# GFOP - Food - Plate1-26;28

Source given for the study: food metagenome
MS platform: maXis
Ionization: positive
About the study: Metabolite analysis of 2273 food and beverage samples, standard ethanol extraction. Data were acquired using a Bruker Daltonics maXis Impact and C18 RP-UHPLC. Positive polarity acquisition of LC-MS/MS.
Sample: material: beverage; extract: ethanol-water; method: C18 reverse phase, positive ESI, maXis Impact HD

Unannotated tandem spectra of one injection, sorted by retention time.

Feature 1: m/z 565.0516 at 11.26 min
231.0849 3032
232.0902 505
282.2804 1131
299.3120 562
310.3151 739
562.4133 663
563.3785 493
565.0548 9999

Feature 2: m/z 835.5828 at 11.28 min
99.0818 189
157.1242 564
177.1202 75
206.1417 187
215.1662 186
235.1626 105
264.1840 76
371.2453 104
429.2881 93
527.3637 67
833.1027 69
833.5652 73
833.6048 69
835.5829 9999

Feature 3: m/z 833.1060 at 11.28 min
99.0821 3210
115.0777 2286
117.0938 2512
157.1245 9999
177.1193 2059
206.1422 3681
215.1675 2173
371.2368 1623
429.2880 1780
828.9000 1658
829.2357 5488
829.5776 4668
830.0845 2234
830.5799 2085

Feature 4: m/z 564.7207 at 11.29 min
157.1252 487
203.0560 745
231.0866 2205
282.2820 1334
310.3130 509
337.1070 790
561.4032 561
564.7203 9999

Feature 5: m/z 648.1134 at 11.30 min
117.0900 380
135.0050 204
175.1335 373
203.0577 362
284.8218 206
337.1082 1197
380.2590 188
389.2497 208
563.3833 186
648.1113 9999

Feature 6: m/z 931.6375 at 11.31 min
87.0462 467
99.0827 461
337.1232 367
475.2865 531
707.4687 452
765.5120 308
823.5475 417
876.9252 631
877.2707 843
877.6029 711
877.9397 305
928.6518 429
929.6712 285
931.6407 9999

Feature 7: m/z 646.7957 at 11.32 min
115.0765 7094
117.0925 3156
175.1367 2151
186.1296 4692
203.0580 3994
284.8173 2680
313.1990 2235
337.1089 9999
380.2494 2151
438.2898 2680
447.3000 5532
505.3327 2458

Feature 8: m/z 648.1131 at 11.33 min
115.0800 179
117.0919 196
175.1350 264
203.0560 500
231.0846 165
233.1785 215
337.1081 982
342.2244 256
409.2699 275
447.2961 261
467.3083 198
583.3941 163
583.9066 198
648.1109 9999

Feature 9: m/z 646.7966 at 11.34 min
117.0915 4028
186.1295 6039
203.0524 5424
337.1087 9999
371.2561 2627
380.2513 2968
389.2539 3379
409.2774 3310
429.2935 3481
447.2906 4948
467.3138 4709
545.3769 3242
563.3737 3071
621.4301 4641

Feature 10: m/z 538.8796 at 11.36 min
135.0056 442
176.0690 273
203.0547 9999
204.0611 898
231.0842 481
254.2868 528
282.2883 733
318.7927 298
336.8085 348
426.8035 334
492.5607 323
536.6176 2026
537.2595 348

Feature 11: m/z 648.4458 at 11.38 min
117.0911 212
175.1343 200
215.1461 114
337.1093 603
371.2478 110
380.2480 224
389.2564 163
409.2699 175
409.7746 156
438.2913 176
447.2889 161
505.3397 185
621.4274 126
648.4472 9999

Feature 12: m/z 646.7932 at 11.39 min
117.0938 7797
175.1359 5219
186.1257 4521
203.0555 5131
233.1784 4492
313.1971 4609
337.1059 7621
389.2530 9999
409.2678 7275
438.7971 4870
447.2953 9247
467.3103 7421
563.3820 5971
621.4282 6840

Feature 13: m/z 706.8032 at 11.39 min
190.9043 2905
191.9044 777
203.0545 9999
208.9157 687
363.1963 2447
364.1985 707
365.1192 860
365.2682 4890
366.2726 763
648.1166 2185
648.4465 2746
648.7748 1290
649.1103 943
706.8072 1963

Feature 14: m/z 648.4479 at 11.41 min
117.0933 191
157.1064 118
233.1776 116
337.1072 394
380.2507 165
389.2570 268
438.2970 200
447.2946 167
467.3141 130
496.3325 115
525.3580 126
563.3785 144
621.4201 130
648.4468 9999

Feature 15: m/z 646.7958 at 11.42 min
117.0925 8881
175.1351 7128
313.2039 5229
337.1077 9999
371.2496 6518
380.2480 4670
389.2545 7470
409.2704 8100
438.2911 6835
447.2961 7250
467.3122 7738
505.3421 5571
563.3823 7592
621.4185 6401

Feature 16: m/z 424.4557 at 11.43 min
172.1724 705
200.2038 1019
201.2097 194
203.0533 337
228.2371 184
256.2658 248
365.1057 229
424.4558 9999

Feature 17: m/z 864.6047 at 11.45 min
99.0781 160
117.0934 219
157.1246 530
177.1209 265
190.9033 206
215.1649 200
233.1779 164
365.1086 225
813.8878 228
862.1341 171
862.2545 2942
862.5885 4704
862.9232 3298
864.6050 9999

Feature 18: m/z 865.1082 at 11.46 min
99.0818 253
157.1239 866
203.0571 276
206.1403 231
235.1646 257
813.8862 232
814.2271 201
862.2504 2343
862.5866 3391
862.7305 187
862.9216 2796
863.2559 1457
863.5934 781
865.1068 9999

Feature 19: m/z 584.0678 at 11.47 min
558.0218 841
584.0693 9999

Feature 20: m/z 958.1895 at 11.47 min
117.0899 7021
157.1038 6860
175.1372 7646
215.1502 5605
233.1790 9999
244.1697 8075
417.2489 8315
505.3364 6904
621.4179 5688
649.4161 6904
707.4648 6235
737.4989 7958
795.5577 8783
958.1984 8315

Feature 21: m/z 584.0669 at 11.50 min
157.1231 327
203.0547 457
581.2788 392
582.3610 316
584.0669 9999

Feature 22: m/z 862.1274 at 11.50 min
99.0817 3216
115.0768 2308
157.1235 9999
158.1266 1804
177.1233 4160
203.0564 1929
206.1426 4275
215.1628 2597
233.1745 1942
235.1643 3227
371.2466 1967
858.6047 2987
859.1064 2357
862.1331 2295

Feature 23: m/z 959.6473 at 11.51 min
87.0451 640
117.0919 1012
157.1233 547
215.1472 509
233.1792 737
475.2912 513
505.3409 554
649.4151 526
737.5052 464
765.5129 643
853.5906 492
957.1766 609
957.6766 840
959.6489 9999

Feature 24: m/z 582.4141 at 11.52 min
157.1234 5932
190.9040 4113
203.0555 5019
347.0945 4416
558.0127 3723
579.3600 9999
580.0678 4589
580.3615 6279

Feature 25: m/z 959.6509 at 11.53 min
87.0447 620
157.1251 690
175.1346 625
186.1285 498
200.1229 451
389.2608 432
447.2990 578
505.3377 625
533.3318 432
650.4332 432
707.4639 616
737.5175 427
765.5074 418
959.6467 9999

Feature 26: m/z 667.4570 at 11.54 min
115.0764 416
138.9111 280
175.1350 442
184.8903 343
365.1137 335
648.1115 424
648.4420 291
648.7848 394
649.1124 306
667.4589 9999

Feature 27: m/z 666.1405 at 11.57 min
90.9781 3999
115.0768 9115
117.0929 9999
158.9669 5161
175.1342 6606
203.0529 6791
233.1785 3720
365.1022 3906
390.2622 3952
447.2983 5766
525.3540 6557
663.4571 3952
663.9388 4882

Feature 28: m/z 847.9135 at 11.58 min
143.1095 302
203.0523 309
337.1085 488
491.3225 337
666.4698 288
709.4733 277
754.5182 281
844.0639 530
844.5436 284
845.0779 284
845.5808 305
847.9138 9999

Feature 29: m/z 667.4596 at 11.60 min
117.0904 201
203.0531 147
233.1780 128
313.2026 208
337.1048 104
380.2547 138
389.2502 140
408.2703 115
409.2775 128
438.2909 176
447.2953 255
554.8713 141
621.4202 141
667.4588 9999

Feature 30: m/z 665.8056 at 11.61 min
117.0906 6581
136.0610 5991
175.1352 9750
331.2099 9999
380.2516 7572
389.2558 7226
409.2700 7572
429.2916 9008
438.2931 6533
447.2935 8417
525.3615 7524
612.9289 6137
621.4210 6733
663.4498 7275

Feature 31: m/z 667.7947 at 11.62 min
115.0775 154
117.0925 224
157.1208 144
175.1360 172
203.0554 125
311.3005 144
331.2151 142
389.2570 156
438.2896 163
447.2965 211
467.3146 156
496.3377 130
621.4295 162
667.7952 9999

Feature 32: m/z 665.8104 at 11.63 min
117.0918 8866
157.1258 5663
158.9660 5507
175.1338 9999
233.1742 5859
389.2534 5546
429.2839 5585
447.2899 8359
467.8160 6015
505.3474 5273
525.3563 7499
563.3804 8671
603.4138 5468
621.4196 5507

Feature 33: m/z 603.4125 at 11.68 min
203.0562 1069
231.0948 564
365.1118 1336
601.5263 839
603.4147 9999

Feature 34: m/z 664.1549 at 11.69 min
117.0922 9999
175.1345 7157
331.2139 4670
380.2494 4990
389.2580 6401
409.2683 6987
438.2922 7436
438.7933 4406
447.3013 9301
467.3133 6137
505.3377 5986
525.3576 4538
563.3809 6118
621.4339 6044

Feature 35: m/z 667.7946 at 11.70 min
117.0917 136
175.1353 133
186.1265 141
313.2016 129
380.2510 213
389.2537 191
409.2703 136
409.7718 124
447.2966 158
467.3155 165
496.3343 159
525.3569 116
563.3816 117
667.7941 9999

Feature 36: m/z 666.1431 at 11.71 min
117.0906 9750
175.1359 5395
313.2021 7094
371.2446 5063
389.2570 7426
409.2747 9169
438.2918 6928
447.2991 9418
467.3185 6616
496.3355 9999
505.3407 5000
525.3519 6035
563.3814 6327
621.4346 8193

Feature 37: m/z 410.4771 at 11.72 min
203.0564 468
410.4744 9999

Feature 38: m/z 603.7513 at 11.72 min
157.1239 512
203.0514 512
365.1086 520
601.5384 352
603.7482 9999

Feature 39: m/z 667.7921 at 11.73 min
117.0918 165
175.1337 118
380.2509 155
389.2565 228
409.2704 185
438.2926 187
447.2990 179
467.3153 169
496.3329 171
505.3401 192
525.3552 118
563.3798 147
621.4170 146
667.7934 9999

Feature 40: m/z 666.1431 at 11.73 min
117.0926 4072
186.1255 5165
371.2490 4296
380.2482 4973
389.2535 8476
409.2727 6723
438.2914 9999
447.2963 8612
467.3109 6674
467.8155 4714
496.3372 5615
505.3335 6049
563.3738 4194
621.4262 7172

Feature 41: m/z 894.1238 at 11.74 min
99.0800 240
157.1227 769
158.1287 121
177.1191 128
206.1432 329
215.1729 178
353.2356 170
371.2430 150
429.2887 146
815.0692 138
891.1528 154
891.6393 240
892.1473 121
894.1280 9999

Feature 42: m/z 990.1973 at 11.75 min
99.0796 196
117.0913 415
157.1062 358
175.1348 429
186.1259 264
563.3792 319
707.4686 206
737.5074 405
795.5646 202
853.5948 204
930.9754 247
987.7148 219
988.6690 3076
990.1942 9999

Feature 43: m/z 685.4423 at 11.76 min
372.3343 78
665.4656 69
667.4651 92
667.7977 60
681.8097 66
682.4667 65
682.8032 58
685.4423 9999

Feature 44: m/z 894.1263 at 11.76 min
99.0819 227
117.0926 109
157.1245 742
158.1257 123
175.1344 131
177.1236 170
206.1417 360
215.1660 109
235.1611 118
365.1098 91
685.4440 124
838.5732 93
891.6573 102
894.1275 9999

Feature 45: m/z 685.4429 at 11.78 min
685.4426 9999

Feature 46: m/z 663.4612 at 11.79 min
383.1455 567
438.2948 438
439.2072 2656
440.2100 821
495.2713 9999
496.2745 3269
497.2761 562
551.3342 8163
552.3372 2656
553.3412 569
607.3977 5546
608.3995 2251
609.4028 475
663.4601 2165

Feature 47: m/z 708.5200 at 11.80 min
439.2056 1061
495.2708 7885
496.2762 3269
551.3344 9403
552.3373 3484
553.3349 754
607.3983 9999
608.3981 5073
609.3986 948
663.4612 8393
664.4642 4782
665.4651 995
686.4662 566
687.4818 763

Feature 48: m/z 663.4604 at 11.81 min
383.1455 573
439.2082 2832
440.2119 800
495.2717 9999
496.2749 3166
497.2795 425
551.3340 7309
552.3383 2697
553.3401 630
607.3969 3867
608.4016 1800
609.4032 450
663.4595 1759

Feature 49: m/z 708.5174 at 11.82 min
203.0572 428
439.2065 630
495.2703 5712
496.2747 1715
551.3340 8046
552.3365 3711
553.3426 693
607.3983 9999
608.4007 3379
609.4071 898
663.4609 8285
664.4615 3628
665.4710 643
705.4719 382

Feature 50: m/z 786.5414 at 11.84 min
123.0924 1244
124.0883 9999
125.0838 2829
127.0879 289
495.2682 503
551.3325 914
552.3345 384
607.3918 857
608.3979 621
663.4545 1214
664.4611 480
784.2097 1863
784.5362 1844
784.8694 1255

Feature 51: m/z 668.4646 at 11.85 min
117.0944 681
313.1955 659
365.0990 648
447.2936 866
467.3159 871
496.2804 643
497.2802 1111
505.3439 811
553.3447 1122
563.3801 746
621.4211 691
666.7777 3845
666.9536 1002
668.4661 9999

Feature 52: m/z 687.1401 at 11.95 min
117.0910 217
175.1347 181
186.1251 118
313.2030 121
380.2493 121
389.2541 148
409.2683 166
438.2964 160
447.2983 209
496.3395 199
505.3338 111
621.4221 197
685.4414 3618
687.1410 9999

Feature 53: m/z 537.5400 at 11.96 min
203.0549 824
281.2975 1611
282.2817 9999
283.2848 2322
284.2895 232
299.3088 2263
300.3122 485
537.5355 452

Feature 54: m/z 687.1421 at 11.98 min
117.0922 186
175.1336 179
380.2512 200
389.2544 128
409.2694 127
438.2926 201
467.3112 217
496.3374 144
525.3564 174
554.8832 143
621.4286 127
679.4699 136
685.4420 2578
687.1412 9999

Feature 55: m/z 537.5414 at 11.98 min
203.0542 866
281.2966 1272
282.2822 9999
283.2855 2440
284.2904 227
299.3081 2685
300.3132 541
310.3114 256
537.5409 551

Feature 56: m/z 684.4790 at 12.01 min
117.0926 7323
389.2543 6567
409.2722 8305
438.2871 7323
447.2951 8730
467.3146 8173
496.3343 6191
505.3445 6279
525.3570 6313
621.4208 7226
679.4650 6987
681.4553 7040
681.7133 9999
681.9595 6786

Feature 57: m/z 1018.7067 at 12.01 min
157.1223 524
389.2508 430
447.2960 495
505.3331 315
622.4312 393
795.5597 446
1016.7336 401
1018.7150 9999

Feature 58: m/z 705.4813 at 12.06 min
135.0042 531
190.9044 681
203.0557 1412
686.8064 1577
687.1393 1918
687.4749 991
687.8026 426
691.1274 426
701.8148 681
702.1568 671
702.4879 876
703.7404 491
705.4808 9999

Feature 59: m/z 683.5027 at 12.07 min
351.2275 4055
389.2552 7016
409.2735 5488
409.7734 4296
438.2924 8324
447.2976 6572
467.3126 7148
496.3348 5327
505.3386 4938
525.3599 4819
563.3807 4592
679.4639 5849
681.4585 5903
681.7092 9999

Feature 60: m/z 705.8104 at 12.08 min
115.0750 543
190.8974 366
203.0541 1836
231.0884 328
389.2554 445
491.3231 343
551.3334 486
607.3983 513
686.8070 1471
687.1357 1361
687.4745 988
690.4656 622
703.4628 422
705.8124 9999

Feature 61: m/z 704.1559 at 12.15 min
132.9896 2898
175.1322 3322
203.0519 9999
365.1124 3615
380.2459 2964
389.2615 3452
400.2634 3291
423.2709 3420
663.4473 3029
679.4611 3420
686.8024 3322
690.1462 3486
690.4769 4462
702.4315 3093

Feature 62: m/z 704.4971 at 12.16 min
175.1390 2220
203.0531 9999
351.2291 1772
365.1380 2151
389.2550 1876
417.2516 1893
447.2908 2478
452.2924 1997
475.2842 2151
533.3418 1893
686.8116 2014
687.1429 1944
690.1336 2890
701.4825 1997

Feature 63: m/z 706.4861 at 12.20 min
190.9025 219
203.0528 296
313.2000 236
380.2448 148
438.2951 270
447.2894 156
505.3354 189
510.3321 161
554.3758 171
686.8178 274
690.1257 297
703.4512 149
704.2151 193
706.4868 9999

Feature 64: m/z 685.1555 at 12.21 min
389.2567 4133
409.2693 2613
447.3010 2857
467.3138 3678
505.3441 3313
554.3874 3039
681.4669 2584
681.7018 4925
681.8021 2584
681.9645 9999
683.4301 3343

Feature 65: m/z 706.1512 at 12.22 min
117.0933 172
175.1365 202
186.1254 335
203.0527 372
337.1065 170
365.1431 175
389.2590 276
409.2729 166
447.2950 188
452.2933 203
496.3257 215
505.3402 182
679.4654 240
706.1519 9999

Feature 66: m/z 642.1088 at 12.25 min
90.9718 579
132.9879 971
135.0017 1164
157.1228 625
176.0678 512
203.0525 725
226.9487 546
325.9737 566
337.1121 772
640.4171 2049
642.1048 9999

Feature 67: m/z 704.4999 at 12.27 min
117.0929 7543
175.1327 8222
186.1229 5092
203.0525 5351
313.2025 4777
389.2517 7699
409.2666 6708
438.2908 7861
438.7913 4987
467.3126 9999
467.8099 5170
496.3362 6108
505.3305 4934
563.3799 8095

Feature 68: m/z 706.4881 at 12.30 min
203.0539 129
313.2019 161
380.2491 129
389.2606 146
409.2701 381
438.2911 142
438.7903 124
447.2950 229
467.3119 223
496.8372 142
505.3390 141
525.8544 136
554.8801 124
706.4864 9999

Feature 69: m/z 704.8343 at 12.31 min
117.0924 8983
175.1359 6484
186.1242 7909
203.0551 7226
380.2482 6537
409.2729 9149
438.2890 9369
447.2962 8075
467.3160 9779
467.8187 6484
496.3300 9999
505.3411 7553
563.3806 8627
679.4630 6977

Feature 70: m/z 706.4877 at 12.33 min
175.1348 148
203.0543 130
380.2471 147
389.2552 154
409.2710 197
438.2924 172
447.2983 272
467.3101 201
467.8158 149
496.3337 236
525.3520 130
554.3749 140
621.4238 155
706.4872 9999

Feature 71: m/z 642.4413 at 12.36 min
132.9909 298
135.0020 365
157.1293 269
158.9668 362
337.1084 410
371.2368 243
628.4360 298
639.4238 314
640.4109 496
642.4424 9999

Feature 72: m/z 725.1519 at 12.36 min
423.2680 588
685.4407 1082
686.4359 930
706.1554 1433
706.4864 2182
706.8204 1405
707.4822 603
721.4886 2031
721.7356 1158
721.8397 650
721.9905 2197
722.2471 617
722.5042 546
725.1616 9999

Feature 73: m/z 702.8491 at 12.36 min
117.0924 4516
203.0546 4480
215.1463 4685
389.2539 5615
409.2681 7489
409.7717 5649
438.2953 5688
447.2955 9999
467.3086 8495
496.3336 8959
496.8347 5185
505.3400 5595
525.8618 5112
621.4233 4907

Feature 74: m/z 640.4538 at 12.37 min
135.0009 9159
157.1243 9999
158.9634 6383
283.2686 7226
365.1232 6885
371.2362 6803
487.3243 7308
638.1110 7978

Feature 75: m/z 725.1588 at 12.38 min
685.4365 2294
686.4498 596
706.1531 2652
706.4860 2512
706.8263 1680
707.1559 838
709.8159 950
721.4922 1984
721.7392 1299
721.9870 2350
722.2399 1630
722.4363 528
722.4886 1771
725.1545 9999

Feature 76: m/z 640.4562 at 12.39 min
157.1243 7935
158.9648 7352
160.0380 4966
203.0564 6389
231.0911 7033
337.1026 9999
365.1067 5935
638.1039 5743

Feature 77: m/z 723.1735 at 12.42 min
115.0774 1594
203.0528 1062
337.1052 1062
475.2917 1129
481.3055 1354
685.4351 2377
706.1437 2363
720.8290 1634
721.1576 1540
721.4846 9999

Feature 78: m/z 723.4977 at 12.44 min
135.0035 1470
203.0556 1677
597.8918 1118
685.4415 3225
686.4514 1599
706.1511 2146
706.5012 1248
709.4817 2015
709.8146 1196
710.1586 1339
721.1740 2510
721.4871 6318
721.7325 7280
721.9846 9999

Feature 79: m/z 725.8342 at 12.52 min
117.0895 277
175.1329 392
176.0681 274
207.0257 319
641.4399 291
685.4358 655
686.4478 341
706.1509 305
706.4886 423
706.8192 428
709.4828 465
722.2354 714
722.4905 1565
725.8326 9999

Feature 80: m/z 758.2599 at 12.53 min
203.0571 572
607.4114 496
706.1586 839
706.4881 1290
721.7350 553
754.7853 712
754.8558 1125
755.1826 4589
755.4625 1811
755.5192 2187
755.8559 1481
756.4904 2358
758.2598 9999

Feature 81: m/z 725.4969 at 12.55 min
233.1771 263
380.2566 199
438.2940 241
467.3118 345
550.5525 219
685.3967 265
685.4434 294
686.4379 250
706.1494 250
721.7351 651
721.9855 1713
722.2358 1340
722.4829 629
725.4977 9999

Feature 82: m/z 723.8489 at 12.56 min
175.1335 810
313.2002 941
380.2509 1236
438.2875 1003
496.3322 742
554.8685 707
583.8925 694
685.4460 756
709.4764 851
721.4855 3977
721.7358 9999
721.9882 5585
722.0751 707
722.2361 3613

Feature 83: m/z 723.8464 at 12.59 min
117.0916 1012
186.1198 829
389.2498 920
409.7710 1089
438.2943 1700
447.3012 1216
505.3391 1272
525.3528 1054
685.4387 914
721.4848 6059
721.6273 878
721.7368 8383
721.9846 9999
722.2347 4975

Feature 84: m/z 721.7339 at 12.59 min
117.0899 2510
186.1235 1369
203.0567 1654
215.1484 1232
233.1782 1351
380.2528 1930
389.2502 1177
409.2696 2215
438.2879 1507
467.3131 1406
525.8587 1654
554.3759 2049
621.4240 1241
721.7330 9999

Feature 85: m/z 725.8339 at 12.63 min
117.0914 154
186.1241 200
380.2448 264
409.2677 200
409.7668 161
438.2899 238
467.8120 180
496.3325 288
621.4304 189
721.9854 206
722.2356 218
722.4810 217
722.7385 208
725.8317 9999

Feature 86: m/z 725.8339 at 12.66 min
117.0909 142
186.1280 225
389.2548 238
409.2726 147
438.2917 180
447.2993 179
467.3102 164
496.3341 152
496.8296 142
505.3362 150
525.3502 177
685.4321 179
722.2291 222
725.8333 9999

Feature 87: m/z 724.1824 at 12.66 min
117.0936 1556
380.2490 2427
389.2576 2477
409.2691 2042
438.2896 2084
467.3111 1623
496.3276 1565
525.3529 2101
583.3942 1665
621.4298 1548
721.4832 5615
721.7364 9999
721.9827 5122
722.2378 3657

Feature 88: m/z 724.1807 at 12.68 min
117.0917 3471
389.2520 4223
409.2664 4113
438.2906 3884
447.2946 3908
467.3105 3264
496.3318 3725
505.3377 3471
554.8745 2998
721.4818 7074
721.7308 9999
721.9828 9418
722.2319 7426
722.4799 3737

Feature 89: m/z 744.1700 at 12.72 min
115.0761 643
158.9660 615
337.1079 622
394.2467 615
410.2664 686
725.4987 2252
725.8376 2888
726.1655 2002
726.4980 622
740.5113 2752
740.8395 1766
741.1763 1858
744.1670 9999

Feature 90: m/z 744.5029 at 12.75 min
115.0779 410
394.2409 321
423.2668 346
504.3295 334
725.5002 1878
725.8286 1283
726.1721 722
726.4924 494
729.1690 384
740.8400 886
741.1872 570
741.5015 540
744.5035 9999

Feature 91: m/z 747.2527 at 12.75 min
725.4933 2712
725.8288 2800
726.1612 1656
726.4980 1084
726.8301 454
729.1669 336
744.0012 395
744.1690 9110
744.2715 409
744.5054 9999
744.8378 7045
745.1675 4096
745.4992 1157
747.2518 4296
